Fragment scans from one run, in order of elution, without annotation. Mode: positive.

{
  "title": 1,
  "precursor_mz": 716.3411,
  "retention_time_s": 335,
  "mz": [105.0702,121.0626,133.0626,163.0782,267.1207,330.1686,387.1705,387.1852],
  "relInt": [0.290,0.327,0.036,0.080,0.231,1.000,0.093,0.650]
}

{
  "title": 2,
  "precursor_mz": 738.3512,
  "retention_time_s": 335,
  "mz": [69.0346,69.0462,155.0713,173.0817,205.1111,241.1023,259.1087,259.1250,291.1507,345.1565,431.1984,463.2115,517.2109,635.2636,635.3000,721.3009,721.3331,738.3533],
  "relInt": [0.170,0.034,0.442,0.099,0.039,0.128,0.044,0.110,0.023,0.102,0.057,0.088,0.093,0.034,0.311,0.331,0.073,1.000]
}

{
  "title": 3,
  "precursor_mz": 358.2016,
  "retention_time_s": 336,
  "mz": [46.0685,80.0504,81.0728,83.0509,147.0834,161.1360,295.1930,341.0808],
  "relInt": [1.000,0.509,0.021,0.022,0.029,0.121,0.082,0.132]
}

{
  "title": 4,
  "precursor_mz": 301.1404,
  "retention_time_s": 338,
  "mz": [77.0400,115.0187,127.0054,173.1309,183.0684],
  "relInt": [0.433,0.264,0.833,0.648,1.000]
}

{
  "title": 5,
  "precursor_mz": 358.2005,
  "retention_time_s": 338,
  "mz": [46.0681,69.0709,79.0595,80.0510,95.0877,105.0686,305.2081,323.2674],
  "relInt": [1.000,0.031,0.033,0.419,0.037,0.058,0.065,0.135]
}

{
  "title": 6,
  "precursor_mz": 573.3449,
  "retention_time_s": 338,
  "mz": [111.0440,129.0567,173.0863,183.0913,224.1129],
  "relInt": [0.114,0.247,1.000,0.147,0.163]
}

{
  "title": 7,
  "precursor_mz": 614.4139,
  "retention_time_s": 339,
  "mz": [86.0995,199.1830,245.1805,245.1939,325.2066,336.1204,353.2079,438.2986,448.2725,456.3032,466.2855,484.3028,494.2628,494.2904,569.3737,573.3204,579.3626,579.3842,597.3457,597.3604,597.3851],
  "relInt": [0.165,0.030,0.034,0.067,0.194,0.039,0.506,0.090,0.091,0.023,0.081,0.154,0.024,0.096,0.026,0.026,0.039,0.246,0.053,0.026,1.000]
}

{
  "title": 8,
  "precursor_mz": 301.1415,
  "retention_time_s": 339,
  "mz": [67.0568,245.0792],
  "relInt": [1.000,0.382]
}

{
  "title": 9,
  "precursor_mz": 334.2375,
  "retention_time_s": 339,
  "mz": [121.0636,334.2340],
  "relInt": [0.037,1.000]
}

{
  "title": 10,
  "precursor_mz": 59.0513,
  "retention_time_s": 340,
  "mz": [41.0435,42.0153,43.0209,43.0470,44.0297,53.0064,54.0086,57.0341,59.0519],
  "relInt": [0.122,0.092,1.000,0.027,0.030,0.022,0.027,0.023,0.177]
}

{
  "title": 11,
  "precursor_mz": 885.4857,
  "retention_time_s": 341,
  "mz": [129.0517,131.1000,145.0987,253.2028,271.1996,431.3212,575.3545,593.3733,721.3901,739.4263,867.4528,867.4936],
  "relInt": [0.161,0.032,0.136,0.135,0.047,0.470,0.068,0.276,0.304,0.577,0.750,1.000]
}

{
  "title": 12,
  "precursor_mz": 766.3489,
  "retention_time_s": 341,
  "mz": [69.0350,129.0558,155.0706,173.0881,215.0923,241.1099,259.1194,291.0892,301.1283,323.1258,327.1555,345.1531,387.1684,431.1911,431.2102,473.1977,731.2538,731.4371,749.2227,749.3387,766.3427],
  "relInt": [0.139,0.048,0.539,0.020,0.211,0.107,0.031,0.026,0.258,0.055,0.041,0.106,0.218,0.127,0.111,0.066,0.083,0.041,0.084,0.146,1.000]
}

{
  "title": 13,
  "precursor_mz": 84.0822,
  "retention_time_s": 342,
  "mz": [41.0404,42.0363,43.0571,53.0029,57.9356],
  "relInt": [0.220,1.000,0.191,0.031,0.024]
}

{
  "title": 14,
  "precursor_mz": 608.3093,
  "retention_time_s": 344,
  "mz": [151.0392,191.0627,203.0713,274.2707,296.2617,341.1017,355.1130,373.1252,373.1492,444.2014,457.1832],
  "relInt": [0.041,0.185,0.238,0.111,0.287,0.586,0.881,1.000,0.097,0.070,0.536]
}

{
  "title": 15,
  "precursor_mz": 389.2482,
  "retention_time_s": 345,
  "mz": [65.0406,80.0499,81.0671,105.0688,107.0887,117.0681,121.1032,129.0718,141.0609,143.0828,178.0738,181.1032,194.1076,207.1200,217.1007,267.9969,356.0684,371.2279,389.2491],
  "relInt": [0.082,0.213,0.061,0.192,0.070,0.037,0.037,0.116,0.162,0.081,0.182,0.137,0.047,0.147,0.100,0.056,0.385,0.131,1.000]
}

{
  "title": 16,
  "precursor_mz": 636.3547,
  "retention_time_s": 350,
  "mz": [158.0704,160.0656,181.0995,185.0987,202.1237,212.1076,215.1154,230.1197,232.1262,253.1587,305.1724,323.1805,366.1916,380.2174,444.2142,462.2256,480.2491,498.2456,564.2997,618.3123,618.3937,636.3493],
  "relInt": [0.071,0.071,0.119,0.142,0.114,0.240,0.095,0.171,0.098,0.135,0.106,0.115,0.062,0.094,0.085,0.078,0.079,0.081,0.620,0.100,0.080,1.000]
}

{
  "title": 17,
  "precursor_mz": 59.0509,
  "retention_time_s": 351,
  "mz": [41.0431,42.0141,43.0219,44.0288,53.0055,59.0507],
  "relInt": [0.081,0.131,1.000,0.044,0.013,0.125]
}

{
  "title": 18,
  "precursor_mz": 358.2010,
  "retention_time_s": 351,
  "mz": [46.0670,46.0723,79.0565,80.0515,105.0677,135.1260,305.2474,341.0964],
  "relInt": [0.331,0.050,0.174,1.000,0.226,0.284,0.256,0.090]
}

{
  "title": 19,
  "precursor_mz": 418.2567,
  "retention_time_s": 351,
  "mz": [46.0698,73.0665,83.0489,93.0684,105.0713,111.0462,201.1095,401.2150],
  "relInt": [0.720,0.053,0.284,0.060,0.511,0.263,0.443,1.000]
}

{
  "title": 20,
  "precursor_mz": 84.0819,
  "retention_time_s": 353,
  "mz": [41.0413,42.0370,43.0564,53.0037,57.9371,68.0482],
  "relInt": [0.357,1.000,0.143,0.025,0.063,0.031]
}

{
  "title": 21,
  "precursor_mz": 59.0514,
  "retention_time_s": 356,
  "mz": [41.0413,42.0142,42.0211,42.0353,43.0204,44.0292,53.0077,59.0503],
  "relInt": [0.040,0.100,0.013,0.014,1.000,0.038,0.045,0.056]
}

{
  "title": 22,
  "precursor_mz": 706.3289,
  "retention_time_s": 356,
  "mz": [69.0359,155.0690,173.0858,241.1038,259.1297,290.2632,327.1317,327.1523,334.2336,334.2633,334.2961,345.1525,395.1702,395.1850,413.1849,431.1811,499.2192,517.2278,603.2401,603.2627,706.3215],
  "relInt": [0.321,1.000,0.043,0.498,0.212,0.126,0.090,0.239,0.166,0.060,0.421,0.184,0.098,0.098,0.168,0.154,0.387,0.263,0.081,0.041,0.698]
}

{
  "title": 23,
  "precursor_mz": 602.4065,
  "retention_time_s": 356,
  "mz": [105.0710,107.0520,230.2456,242.2491,275.2783,290.2699,291.2724],
  "relInt": [0.012,0.010,0.105,0.050,0.010,1.000,0.135]
}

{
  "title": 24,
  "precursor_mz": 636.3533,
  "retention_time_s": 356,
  "mz": [146.0597,157.1018,187.1174,202.1209,207.1195,211.1130,212.1069,230.1145,269.1588,290.2693,302.1616,314.1559,344.1641,462.2463,498.2617,516.2809,546.2782,546.2994,564.2818,564.2994,564.3235,618.3394],
  "relInt": [0.228,0.385,0.340,0.236,0.204,0.343,0.620,1.000,0.233,0.721,0.206,0.273,0.219,0.204,0.291,0.215,0.551,0.277,0.813,0.673,0.337,0.589]
}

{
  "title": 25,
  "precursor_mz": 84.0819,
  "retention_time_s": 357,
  "mz": [41.0416,41.9132,42.0369,43.0581,53.0035,54.0085,57.9361,67.9869,68.0503],
  "relInt": [0.389,0.033,1.000,0.115,0.035,0.012,0.024,0.020,0.013]
}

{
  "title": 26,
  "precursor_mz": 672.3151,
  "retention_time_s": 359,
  "mz": [80.0512,107.0478,107.0858,119.0855,133.0626,163.0742,181.0824,240.2310,258.2680,290.2787,618.3550,636.3937,654.3698,654.4100,655.3823,672.3064],
  "relInt": [0.417,0.035,0.069,0.219,0.058,0.075,0.023,0.052,0.243,0.029,0.083,0.085,0.322,0.214,0.086,1.000]
}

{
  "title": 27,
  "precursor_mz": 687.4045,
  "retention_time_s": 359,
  "mz": [121.1048,171.1498,233.1688,273.0941,273.1681,277.1198,332.1906,376.1892,409.2412,415.2089,437.1991,457.2615,475.2519,489.2637,494.3522,503.3270,522.3293,556.3185,659.4101,669.3738,669.3994,687.4058],
  "relInt": [0.040,0.064,0.074,0.060,0.161,0.142,0.089,0.118,0.184,0.149,0.152,0.052,0.106,0.081,0.054,0.109,0.250,0.086,0.125,0.063,0.126,1.000]
}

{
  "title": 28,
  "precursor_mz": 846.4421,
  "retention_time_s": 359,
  "mz": [119.0856,135.0805,281.1385,290.2685,295.1160,397.2007,415.2100,432.2379],
  "relInt": [0.245,0.069,0.090,0.027,0.027,0.023,1.000,0.227]
}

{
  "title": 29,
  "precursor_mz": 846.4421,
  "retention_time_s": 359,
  "mz": [119.0854,135.0807,147.0654,281.1381,295.1176,397.2017,415.2090,416.2143,432.2361],
  "relInt": [0.249,0.087,0.013,0.117,0.031,0.026,1.000,0.038,0.266]
}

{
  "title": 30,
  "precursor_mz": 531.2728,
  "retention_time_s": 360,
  "mz": [69.0345,77.0389,83.0495,91.0562,107.0862,111.0437,117.0689,119.0856,129.0554,133.0655,135.0816,235.1505,243.1016,261.1131,263.1286,307.1176,397.1950,411.1732,531.2750],
  "relInt": [0.013,0.010,0.014,0.035,0.013,0.021,0.011,1.000,0.021,0.141,0.027,0.016,0.013,0.020,0.090,0.019,0.038,0.027,0.145]
}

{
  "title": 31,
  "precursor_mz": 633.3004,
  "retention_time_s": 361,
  "mz": [107.0888,117.0695,119.0847,133.0664,135.0806,136.0367,158.0481,169.0352,225.0857,241.0600,255.0858,281.1340,291.2710,292.1213,359.1560,359.1681,359.6522,426.1911,426.6974,437.1901,437.2079,499.1701],
  "relInt": [0.143,0.075,0.980,0.170,0.292,0.131,0.738,0.113,0.957,0.121,0.111,0.116,0.089,1.000,0.425,0.246,0.427,0.858,0.304,0.072,0.072,0.271]
}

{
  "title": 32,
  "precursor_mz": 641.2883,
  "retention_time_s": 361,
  "mz": [119.0862,124.9905,144.0245,160.0469,166.0379,185.0144,211.0633,227.0813,227.1636,233.0740,245.0380,257.0304,259.0631,300.1111,319.0863,367.1478,391.1069,434.1838,434.6859,453.1582,513.1858,525.1791],
  "relInt": [0.268,0.026,0.044,0.030,0.241,0.033,0.032,0.059,0.039,0.339,0.025,0.051,0.026,0.685,0.036,0.615,0.076,1.000,0.272,0.186,0.027,0.049]
}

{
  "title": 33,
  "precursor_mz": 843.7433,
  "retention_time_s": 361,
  "mz": [119.0862,135.0799,207.0972,281.1393,413.1421,415.2083,416.2182,429.2468,432.2398,432.2553,434.6761,453.1600,516.1525,827.5103],
  "relInt": [0.343,0.129,0.012,0.151,0.033,1.000,0.050,0.085,0.196,0.255,0.017,0.122,0.037,0.047]
}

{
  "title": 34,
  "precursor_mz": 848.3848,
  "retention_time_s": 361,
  "mz": [119.0858,120.0891,121.0921,135.0804,136.0834,147.0652,281.1373,282.1418,283.1438,295.1169,300.1101,367.1463,398.2064,415.2114,416.2138,417.2172,432.2371,433.2406,434.1861,434.2430,434.6852,641.2858],
  "relInt": [0.412,0.164,0.017,0.096,0.037,0.014,0.093,0.058,0.027,0.020,0.015,0.018,0.016,0.591,1.000,0.626,0.187,0.251,0.049,0.178,0.016,0.020]
}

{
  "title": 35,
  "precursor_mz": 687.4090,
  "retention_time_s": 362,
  "mz": [119.0859,201.1297,229.1238,273.1646,277.1092,279.1723,312.2215,395.2668,416.2104,423.2668,437.1951,443.1726,453.1740,471.2705,489.2693,522.3202,522.3428,570.3271,588.3489,659.3834,659.4197,687.3987],
  "relInt": [0.021,0.027,0.101,0.047,0.127,0.064,0.017,0.057,0.058,0.078,0.289,0.020,0.111,0.041,0.042,0.043,0.043,0.114,0.162,0.073,0.073,1.000]
}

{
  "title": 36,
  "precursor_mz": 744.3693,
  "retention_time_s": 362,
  "mz": [107.0881,119.0858,133.0636,135.0805,281.1375,294.2368,295.1122,313.1355,330.1591,330.3468,415.2121,432.2379],
  "relInt": [0.017,0.259,0.017,0.046,0.113,0.010,0.020,0.011,0.054,0.025,1.000,0.235]
}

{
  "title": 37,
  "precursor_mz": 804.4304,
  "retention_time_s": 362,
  "mz": [107.0869,119.0859,129.0531,133.0637,135.0814,147.0698,281.1367,295.1210,390.2389,397.1974,397.2170,415.2117,416.2211,432.2425],
  "relInt": [0.014,0.293,0.010,0.013,0.061,0.011,0.071,0.021,0.017,0.048,0.015,1.000,0.010,0.223]
}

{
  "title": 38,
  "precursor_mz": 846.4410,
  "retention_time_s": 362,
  "mz": [119.0858,135.0807,147.0660,281.1388,295.1194,397.2012,415.2107,416.2149,432.2379,846.4390],
  "relInt": [0.236,0.081,0.011,0.102,0.028,0.028,1.000,0.013,0.254,0.013]
}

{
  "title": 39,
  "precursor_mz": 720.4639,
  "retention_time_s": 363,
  "mz": [85.0282,91.0555,119.0853,135.0800,147.0660,281.1386,295.1237,348.2015,397.2011,397.2208,415.2092,416.2104,432.2313,437.1822,437.2043],
  "relInt": [0.015,0.020,0.353,0.122,0.045,0.057,0.081,0.039,0.031,0.031,1.000,0.011,0.354,0.022,0.011]
}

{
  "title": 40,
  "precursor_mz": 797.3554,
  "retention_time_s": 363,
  "mz": [160.1125,184.1099,212.1086,224.1460,327.0866,330.1672,383.1288,383.1502,383.1957,412.1976,437.1964,564.2907,600.3240],
  "relInt": [0.060,0.032,0.046,0.047,1.000,0.043,0.039,0.743,0.046,0.048,0.049,0.028,0.174]
}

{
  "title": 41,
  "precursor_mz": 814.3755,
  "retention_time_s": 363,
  "mz": [119.0844,135.0819,315.0908,327.0864,383.1485,400.2317,415.2092,432.2410,437.1947,505.1755,768.2594,768.3142,768.4160],
  "relInt": [0.164,0.094,0.054,0.996,1.000,0.040,0.879,0.272,0.063,0.068,0.112,0.112,0.056]
}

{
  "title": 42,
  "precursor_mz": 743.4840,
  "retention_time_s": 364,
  "mz": [95.0881,100.1146,119.0853,120.0874,135.0811,198.1463,277.2119,277.2289,281.1187,294.2306,294.2497,312.2437,312.2568,415.2069,417.2133,432.2375,432.2686,455.1522],
  "relInt": [0.010,0.021,0.273,0.017,0.090,0.058,0.051,0.034,0.155,0.079,0.247,0.091,0.036,1.000,0.084,0.128,0.021,0.022]
}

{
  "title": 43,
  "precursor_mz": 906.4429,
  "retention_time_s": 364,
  "mz": [119.0852,135.0794,173.0793,325.1408,397.1900,415.2106,416.2113,432.2415,432.2655,438.2003,492.2466,889.4417],
  "relInt": [0.195,0.058,0.013,0.027,0.030,1.000,0.031,0.275,0.047,0.031,0.492,0.060]
}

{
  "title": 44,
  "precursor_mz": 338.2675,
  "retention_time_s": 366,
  "mz": [67.0575,81.0705,91.0526,123.0801,283.0581,303.2269],
  "relInt": [0.108,0.040,0.295,0.098,1.000,0.385]
}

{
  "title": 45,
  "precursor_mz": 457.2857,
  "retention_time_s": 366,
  "mz": [130.0637,149.1395,159.0809,163.0793,177.0813,177.0935,235.1035,310.2280,328.2180,411.1520,439.1998,439.2679],
  "relInt": [0.731,0.098,0.135,0.034,0.036,0.071,0.164,0.047,0.097,1.000,0.168,0.056]
}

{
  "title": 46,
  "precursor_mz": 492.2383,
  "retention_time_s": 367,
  "mz": [91.0544,105.0799,107.0481,119.0495,121.0657,133.0648,145.0651,147.0789,159.0815,163.0753,177.0878,189.0880,207.1016,221.0963,233.0904,249.1158,251.1139,263.1029,265.1251,295.1283,325.1417,492.2313],
  "relInt": [0.088,0.067,0.452,0.086,0.159,0.294,0.551,0.111,0.091,0.826,0.122,0.180,0.207,0.078,0.120,0.062,0.083,0.107,0.203,0.113,0.332,1.000]
}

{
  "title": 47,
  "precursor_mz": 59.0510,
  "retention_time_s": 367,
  "mz": [41.0407,42.0141,43.0210,44.0310,53.0035,59.0501],
  "relInt": [0.039,0.134,1.000,0.100,0.073,0.069]
}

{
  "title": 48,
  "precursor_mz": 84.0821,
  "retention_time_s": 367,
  "mz": [41.0454,42.0378,43.0579,57.9370,67.9897,68.0523],
  "relInt": [0.081,1.000,0.158,0.025,0.018,0.027]
}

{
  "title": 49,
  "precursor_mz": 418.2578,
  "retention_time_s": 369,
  "mz": [46.0677,83.0509,101.0596,111.0448,119.0850,129.0648,133.1018,183.1058,201.1124,225.0613,369.1402,401.2265],
  "relInt": [0.646,0.114,0.063,0.329,0.045,0.189,0.048,0.113,0.354,0.187,0.080,1.000]
}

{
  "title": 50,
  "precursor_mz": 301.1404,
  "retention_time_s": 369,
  "mz": [84.9611,127.0062,153.1261],
  "relInt": [0.385,1.000,0.129]
}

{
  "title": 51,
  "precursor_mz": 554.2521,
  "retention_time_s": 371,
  "mz": [80.0519,133.1002,134.0707,277.2121,325.2093],
  "relInt": [1.000,0.055,0.111,0.318,0.688]
}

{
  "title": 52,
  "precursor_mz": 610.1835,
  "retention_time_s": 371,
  "mz": [73.0468,147.0719,221.0863,266.9984,281.0509,317.1925,332.2187,355.0723,401.0053,441.1987,575.3652,582.3522],
  "relInt": [0.069,0.065,0.301,0.286,0.170,0.072,0.098,1.000,0.081,0.113,0.097,0.033]
}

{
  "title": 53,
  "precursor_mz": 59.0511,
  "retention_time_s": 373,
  "mz": [41.0392,41.0459,42.0133,42.8938,43.0212,44.0269,59.0498],
  "relInt": [0.029,0.050,0.176,0.030,1.000,0.022,0.051]
}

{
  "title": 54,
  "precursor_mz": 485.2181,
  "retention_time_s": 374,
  "mz": [73.0685,123.1192,131.0865,143.0839,157.0980,161.0640,163.0379,163.0428,175.0449,177.0417,177.0556,191.0683,231.0741,233.0860,291.1001,383.1510,393.0847,411.1120,429.1141,467.2728],
  "relInt": [0.159,0.103,0.106,0.056,0.058,0.177,0.237,0.119,0.123,0.185,0.587,0.193,0.071,0.851,0.238,1.000,0.092,0.753,0.289,0.603]
}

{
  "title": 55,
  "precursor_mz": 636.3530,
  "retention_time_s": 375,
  "mz": [142.0618,159.1129,161.0608,181.0882,186.1261,196.1094,198.1291,199.0731,212.0990,214.1256,230.1208,232.1334,291.1048,323.1255,383.1501,425.1936,485.2219,549.2694,564.2976,565.3148,618.3326,636.3569],
  "relInt": [0.014,0.020,0.051,0.043,0.033,0.042,0.017,0.017,0.018,0.095,0.024,0.245,0.065,0.025,0.087,0.025,0.044,0.014,1.000,0.049,0.241,0.081]
}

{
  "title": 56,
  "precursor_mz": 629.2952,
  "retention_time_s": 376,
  "mz": [69.0352,130.0637,155.0704,156.0736,173.0806,173.0955,191.0938,241.1125,277.1364,316.2293,327.1475,334.1758,336.2568,345.1570,360.1996,431.1950,517.2152,517.2427,557.3383,576.1628,612.2167,612.3093],
  "relInt": [0.703,0.234,1.000,0.073,0.077,0.077,0.162,0.205,0.195,0.417,0.345,0.107,0.538,0.327,0.223,0.122,0.133,0.400,0.069,0.141,0.145,0.073]
}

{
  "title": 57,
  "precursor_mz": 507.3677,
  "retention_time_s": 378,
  "mz": [105.0680,119.0835,147.0405,147.1142,174.1334,177.0584,189.1687,190.1685,201.1684,202.1629,205.1503,206.1610,247.1676,408.3362,426.3535,454.3368,472.3592,489.2906,490.3441],
  "relInt": [0.087,0.209,0.052,0.155,0.141,0.057,0.059,0.059,0.182,0.091,0.489,0.367,0.134,0.345,0.264,1.000,0.185,0.377,0.708]
}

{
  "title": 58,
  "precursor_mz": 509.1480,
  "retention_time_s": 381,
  "mz": [69.0768,311.1491,445.1326,463.1461],
  "relInt": [0.018,0.112,0.223,1.000]
}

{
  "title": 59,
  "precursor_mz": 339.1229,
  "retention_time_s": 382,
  "mz": [100.0742,105.0712,109.1045,145.0966,148.0505,190.0754,193.0606,209.1137,219.0775,221.1028,235.0699,251.1073,277.2110,278.1007,280.1069,291.0606,291.0727,306.0946,321.0994,321.1172,339.1200],
  "relInt": [0.108,0.147,0.113,0.260,0.131,0.149,0.050,0.104,0.159,0.107,0.165,0.114,0.299,0.060,0.150,0.123,0.061,1.000,0.129,0.257,0.659]
}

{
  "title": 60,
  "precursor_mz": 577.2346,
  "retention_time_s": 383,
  "mz": [133.0690,145.0680,231.0545,324.1306,531.2209,531.2446,559.2592],
  "relInt": [0.070,0.098,0.031,0.219,1.000,0.116,0.096]
}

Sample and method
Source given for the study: unidentified soil organisms
Instrument: TripleTOF 5600
Material: soil
Method: positive mode, TripleTOF 5600
Study: Nitrogen deposition soil samples
Repository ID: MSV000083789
